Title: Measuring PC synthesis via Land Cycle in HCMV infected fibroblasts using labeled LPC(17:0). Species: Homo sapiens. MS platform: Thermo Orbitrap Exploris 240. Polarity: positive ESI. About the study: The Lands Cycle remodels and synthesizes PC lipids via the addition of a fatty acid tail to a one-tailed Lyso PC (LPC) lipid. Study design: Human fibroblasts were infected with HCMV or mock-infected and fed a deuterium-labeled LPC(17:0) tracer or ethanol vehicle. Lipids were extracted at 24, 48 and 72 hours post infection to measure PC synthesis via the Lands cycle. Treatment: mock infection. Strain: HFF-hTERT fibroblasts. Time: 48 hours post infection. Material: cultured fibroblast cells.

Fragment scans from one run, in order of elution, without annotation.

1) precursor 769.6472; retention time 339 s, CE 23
- over 60%: 752.610
- 5 to 25%: 95.086 184.073 267.268 268.272 338.191 341.305

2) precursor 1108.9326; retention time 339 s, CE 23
- over 60%: 707.599 807.633
- 5 to 25%: 267.268 341.305 607.565 706.603 708.602 806.636
- up to 5%: 541.371 808.634

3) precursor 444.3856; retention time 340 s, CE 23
- over 60%: 267.268 324.228 342.240 398.266
- 25 to 60%: 341.238 359.029 385.312
- 5 to 25%: 102.870 109.888 184.971 412.193 433.979 439.500

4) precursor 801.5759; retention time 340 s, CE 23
- over 60%: 443.268
- 5 to 25%: 323.226 341.236 397.263 415.273 663.522 681.534

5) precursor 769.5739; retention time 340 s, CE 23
- over 60%: 769.574
- 5 to 25%: 752.610
- up to 5%: 184.073 267.269 268.272 751.607

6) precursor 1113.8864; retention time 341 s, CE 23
- over 60%: 1113.887
- up to 5%: 266.114 440.939 682.557

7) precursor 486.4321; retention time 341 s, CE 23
- over 60%: 64.883 245.796 423.865

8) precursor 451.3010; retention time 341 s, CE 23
- over 60%: 451.301
- up to 5%: 170.859 354.914

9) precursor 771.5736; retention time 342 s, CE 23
- over 60%: 771.584
- 5 to 25%: 184.073
- up to 5%: 115.075 273.336 338.191 339.195 341.305 342.307 413.232 588.470 626.318 641.278 697.500 707.083 712.461

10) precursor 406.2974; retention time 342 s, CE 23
- over 60%: 406.298
- up to 5%: 145.835 271.314 330.339

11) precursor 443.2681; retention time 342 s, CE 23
- over 60%: 323.225 341.236 397.262 443.268
- 5 to 25%: 267.269 355.251 359.246
- up to 5%: 202.066 415.273

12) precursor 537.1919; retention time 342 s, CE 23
- over 60%: 269.099
- 25 to 60%: 537.191
- 5 to 25%: 268.091

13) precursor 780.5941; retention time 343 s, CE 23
- over 60%: 173.154
- 25 to 60%: 184.073 231.196 233.175
- 5 to 25%: 175.133 289.236 291.217 347.279 405.321
- up to 5%: 159.137 203.165 261.207 463.361 540.414 712.554

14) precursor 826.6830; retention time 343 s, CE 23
- over 60%: 102.128
- 5 to 25%: 175.133
- up to 5%: 117.091 184.074

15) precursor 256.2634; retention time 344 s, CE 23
- over 60%: 256.263

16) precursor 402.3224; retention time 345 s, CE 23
- over 60%: 140.130 384.334
- 25 to 60%: 50.901 62.927 95.120 108.981 168.924 186.235 243.051

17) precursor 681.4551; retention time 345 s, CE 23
- over 60%: 193.876 213.037 221.084 359.031 360.958 450.860 492.660 548.905

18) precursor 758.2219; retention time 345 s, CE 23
- over 60%: 184.073 299.062 429.089
- 25 to 60%: 281.051 355.070 359.028 415.036 503.107
- 5 to 25%: 149.045 167.056 221.085 225.043 239.095 295.103 341.017 758.222
- up to 5%: 102.128 185.077 221.758 699.457

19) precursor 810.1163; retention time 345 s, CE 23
- over 60%: 173.154
- 25 to 60%: 175.133 184.073 233.174
- 5 to 25%: 202.089 231.196 234.179 289.238 291.217 347.279 405.320 407.299 540.414
- up to 5%: 176.136 207.999 232.199 429.277 479.848 661.735 697.431

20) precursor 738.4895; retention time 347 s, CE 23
- over 60%: 184.073
- 25 to 60%: 183.175 202.089 229.143
- 5 to 25%: 181.820 253.816 426.878 457.280 492.231 499.682 640.590

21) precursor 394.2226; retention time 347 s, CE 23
- over 60%: 211.754 221.258 234.259

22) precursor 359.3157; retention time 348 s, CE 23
- over 60%: 359.312
- 25 to 60%: 159.164

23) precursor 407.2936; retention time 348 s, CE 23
- over 60%: 407.294
- up to 5%: 160.139 320.977 363.287 367.038

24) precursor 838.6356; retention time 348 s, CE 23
- over 60%: 173.153
- 25 to 60%: 184.074 231.196 233.175 653.549 770.530
- 5 to 25%: 175.133 202.089 347.280 375.315 463.363

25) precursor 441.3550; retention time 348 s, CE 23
- over 60%: 441.355
- up to 5%: 136.916 350.318

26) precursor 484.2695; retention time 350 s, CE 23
- over 60%: 484.276
- 5 to 25%: 184.060 288.685 319.656 467.359

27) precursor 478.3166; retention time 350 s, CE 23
- over 60%: 202.089
- 25 to 60%: 59.912 117.035 134.111 135.887 179.129 197.071

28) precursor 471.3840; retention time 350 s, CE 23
- over 60%: 219.124 237.133 405.320
- 25 to 60%: 248.083

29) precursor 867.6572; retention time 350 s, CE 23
- over 60%: 173.154
- 25 to 60%: 175.133 184.074 202.089 231.196 233.175
- 5 to 25%: 297.096 397.385 523.891 724.163 846.926

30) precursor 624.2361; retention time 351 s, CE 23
- over 60%: 184.074
- 25 to 60%: 89.060 246.026 295.104 369.121 466.468 597.226

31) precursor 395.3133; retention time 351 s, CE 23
- over 60%: 395.313
- up to 5%: 72.015 90.074 121.101 202.108 267.746 329.394

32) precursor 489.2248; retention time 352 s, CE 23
- over 60%: 489.225
- 5 to 25%: 377.189 418.996
- up to 5%: 55.969 79.043 186.206 293.698 350.771 400.983 433.250 452.888 471.405

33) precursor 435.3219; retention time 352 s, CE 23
- over 60%: 53.012 228.194 369.011 403.996 422.395 425.663

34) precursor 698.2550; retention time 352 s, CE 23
- over 60%: 184.073 221.084 239.095
- 25 to 60%: 167.167 209.009 295.103 369.121 534.327

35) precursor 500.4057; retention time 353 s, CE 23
- over 60%: 476.402
- 25 to 60%: 202.066 458.391
- 5 to 25%: 115.019 288.201 321.851 384.727 393.767 406.004 432.172

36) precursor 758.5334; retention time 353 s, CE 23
- over 60%: 184.073 299.062
- 25 to 60%: 281.051 355.070 429.089 503.107
- 5 to 25%: 149.045 221.085 225.043 239.095 300.063 341.019 359.028 415.036 430.090 504.108 758.529
- up to 5%: 167.056 416.038

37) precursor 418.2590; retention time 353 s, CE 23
- over 60%: 64.995 134.947 146.160 160.913 293.157 301.992 394.045

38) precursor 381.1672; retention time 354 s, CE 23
- over 60%: 381.167
- up to 5%: 132.118 300.738 347.304

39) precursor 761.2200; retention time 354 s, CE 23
- over 60%: 184.073
- 5 to 25%: 115.076 742.538

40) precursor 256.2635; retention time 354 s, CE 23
- over 60%: 256.263
